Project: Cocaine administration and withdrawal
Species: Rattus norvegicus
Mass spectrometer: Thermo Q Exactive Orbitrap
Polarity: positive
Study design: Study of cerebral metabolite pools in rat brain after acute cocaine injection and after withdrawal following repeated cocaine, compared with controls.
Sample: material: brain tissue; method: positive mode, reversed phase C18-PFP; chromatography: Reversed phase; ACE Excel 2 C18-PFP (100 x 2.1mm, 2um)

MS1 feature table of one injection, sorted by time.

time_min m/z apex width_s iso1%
4.19 207.2 2.9e4 6 -
4.20 872.5 1.4e5 4 -
4.20 813.3 1.1e5 2 49
4.20 824.4 8.3e4 3 26
4.20 807.1 8.2e4 3 39
4.20 877.6 7.4e4 3 65
4.20 885.6 7.4e4 4 67
4.20 823.6 6.5e4 3 -
4.20 875.5 6.3e4 3 -
4.20 821.7 5.9e4 3 -
4.20 480.8 5.6e4 2 -
4.20 888.6 4.7e4 4 -
4.20 884.6 4.5e4 3 -
4.20 831.4 4.5e4 3 55
4.20 887.5 4.3e4 3 -
4.20 836.7 4.1e4 3 -
4.20 838.9 4.0e4 2 -
4.20 796.1 3.4e4 3 -
4.20 819.6 3.2e4 3 -
4.20 948.7 3.0e4 3 -
4.21 813.9 1.1e5 4 31
4.21 709.6 1.1e5 2 24
4.21 826.6 8.8e4 2 -
4.21 789.7 5.4e4 2 -
4.21 820.9 5.0e4 3 -
4.21 864.2 5.0e4 4 -
4.21 882.3 4.9e4 4 84
4.21 467.6 4.9e4 3 29
4.21 473.4 4.7e4 3 -
4.21 875.9 4.2e4 6 -
4.21 784.3 4.0e4 4 -
4.21 824.0 3.6e4 4 -
4.21 891.8 3.5e4 5 -
4.21 900.4 3.4e4 3 -
4.21 957.2 3.2e4 1 -
4.21 797.6 3.2e4 3 -
4.21 286.3 7.0e4 2 -
4.21 287.2 4.2e4 3 -
4.21 796.5 3.0e4 4 -
4.22 945.0 5.9e4 2 -
4.22 935.7 4.0e4 3 -
4.22 977.9 3.5e4 3 60
4.22 303.2 3.3e4 3 -
4.22 881.5 3.1e4 6 -
4.22 493.3 3.1e4 3 -
4.22 860.8 3.1e4 3 -
4.22 798.9 3.1e4 8 47
4.23 731.6 1.3e5 2 -
4.23 950.1 9.8e4 3 80
4.23 953.8 7.7e4 3 69
4.23 495.5 7.5e4 2 -
4.23 294.3 6.1e4 2 -
4.23 869.4 5.6e4 4 -
4.23 489.0 5.2e4 2 -
4.23 947.5 5.1e4 6 62
4.23 936.5 5.0e4 4 -
4.23 946.5 4.4e4 9 -
4.23 961.4 4.0e4 3 76
4.23 488.0 3.9e4 3 -
4.23 957.9 3.6e4 3 91
4.23 901.3 3.5e4 5 -
4.23 390.8 3.5e4 3 -
4.23 974.8 3.4e4 4 -
4.23 851.0 3.4e4 3 -
4.23 389.7 3.3e4 3 -
4.23 912.4 2.9e4 3 71
4.24 937.4 1.0e5 3 82
4.24 482.6 4.7e4 3 -
4.24 951.7 4.1e4 3 -
4.24 927.0 3.4e4 6 -
4.24 391.1 3.0e4 6 -
4.24 846.2 6.0e4 4 -
4.24 840.4 5.7e4 2 -
4.25 502.8 6.1e4 2 45
4.25 497.3 5.7e4 2 30
4.25 753.6 5.3e4 3 33
4.26 503.5 4.1e4 2 -
4.26 368.4 3.4e4 11 -
4.26 491.5 3.6e4 2 -
4.26 830.7 2.9e4 2 -
4.27 144.3 2.9e4 26 -
4.28 518.5 7.6e4 2 15
4.28 517.4 6.7e4 4 -
4.28 775.6 6.1e4 2 37
4.28 511.7 6.1e4 2 37
4.28 506.1 5.9e4 2 -
4.28 524.6 5.7e4 2 26
4.28 890.7 4.3e4 2 -
4.28 233.1 3.3e4 9 -
4.28 977.3 1.4e5 2 -
4.28 966.9 5.6e4 5 33
4.28 984.2 3.8e4 2 97
4.28 989.4 3.1e4 3 57
4.29 978.0 1.4e5 2 61
4.29 972.0 1.0e5 2 38
4.29 307.2 9.6e4 2 26
4.29 178.0 9.6e4 2 -
4.29 966.4 9.4e4 3 -
4.29 324.0 6.3e4 3 -
4.29 920.0 4.3e4 2 -
4.29 521.0 3.0e4 3 51
4.30 532.2 1.0e5 2 56
4.30 539.5 8.8e4 2 -
4.30 526.5 8.3e4 2 -
4.30 797.6 6.3e4 2 -
4.30 971.4 4.8e4 3 -
4.30 520.5 4.7e4 2 32
4.30 190.1 4.2e4 9 -
4.30 117.2 3.8e4 16 -
4.30 329.2 3.3e4 5 -
4.31 916.5 5.4e4 3 -
4.31 965.9 3.0e4 2 -
4.32 547.8 7.4e4 2 -
4.32 541.2 6.8e4 2 35
4.32 546.8 6.8e4 2 -
4.32 535.2 4.3e4 3 -
4.32 819.6 4.0e4 2 -
4.33 555.7 6.4e4 2 -
4.33 568.8 5.9e4 2 -
4.33 95.3 4.4e4 5 -
4.34 562.5 7.0e4 2 -
4.34 380.3 4.8e4 2 41
4.34 841.7 3.5e4 2 -
4.34 550.0 3.3e4 2 -
4.35 865.5 9.3e4 4 -
4.35 953.8 4.6e4 3 -
4.35 954.4 3.6e4 3 -
4.35 865.9 1.1e5 2 -
4.35 576.0 6.5e4 3 -
4.35 570.4 5.9e4 2 -
4.35 957.9 4.7e4 3 56
4.36 865.2 8.1e4 3 -
4.37 242.1 7.7e4 3 -
4.37 231.0 5.8e4 2 -
4.37 577.2 4.1e4 3 -
4.37 241.4 3.6e4 2 -
4.37 268.3 3.1e4 6 -
4.38 452.1 1.1e5 2 29
4.38 590.8 6.7e4 2 -
4.38 585.0 4.8e4 2 60
4.38 579.1 2.9e4 2 -
4.38 976.8 7.6e4 5 -
4.38 155.1 5.1e4 56 -
4.38 932.2 3.6e4 3 -
4.38 347.2 3.0e4 2 -
4.38 923.4 2.9e4 2 -
4.39 462.9 1.3e5 2 12
4.39 987.6 8.7e4 2 80
4.39 976.3 7.2e4 3 -
4.39 605.5 6.2e4 1 -
4.39 458.7 3.9e4 3 -
4.39 994.4 3.5e4 3 51
4.39 924.3 3.1e4 3 -
4.39 449.9 3.1e4 4 -
4.40 920.0 1.3e5 2 78
4.40 914.7 9.8e4 2 40
4.40 977.3 9.7e4 2 -
4.40 982.2 8.3e4 3 72
4.40 914.1 4.6e4 3 -
4.40 606.4 4.3e4 2 -
4.40 599.7 3.7e4 2 -
4.40 991.3 3.6e4 3 75
4.40 910.6 3.2e4 3 -
4.40 594.2 3.2e4 2 -
4.40 859.8 3.1e4 4 68
4.40 996.6 3.0e4 3 -
4.40 947.0 3.0e4 3 78
4.40 614.3 4.1e4 2 -
4.40 930.8 3.7e4 1 -
4.40 929.9 3.6e4 3 -
4.41 626.0 1.3e5 2 -
4.41 95.5 5.5e4 5 -
4.41 620.1 5.4e4 2 -
4.41 220.1 5.2e4 7 -
4.41 614.9 3.9e4 2 -
4.41 475.3 3.6e4 3 -
4.41 827.1 3.3e4 3 -
4.41 192.1 3.1e4 5 -
4.42 469.8 5.0e4 3 -
4.42 472.3 4.5e4 6 -
4.42 230.2 4.1e4 3 -
4.42 620.7 3.8e4 2 -
4.42 991.7 3.6e4 6 -
4.43 640.7 1.4e5 2 -
4.43 486.3 1.1e5 5 51
4.43 480.8 3.1e4 3 -
4.43 951.5 3.1e4 2 -
4.43 629.0 3.1e4 2 -
4.43 642.2 3.4e4 2 -
4.43 467.9 3.1e4 3 -
4.44 649.5 4.7e4 2 -
4.44 330.1 3.8e4 10 -
4.44 491.6 3.4e4 2 -
4.45 655.4 1.3e5 2 -
4.45 479.0 4.0e4 2 -
4.45 643.8 3.5e4 3 -
4.45 290.2 5.0e4 2 -
4.45 664.2 4.0e4 2 -
4.45 658.6 3.6e4 3 -
4.45 289.1 3.5e4 2 -
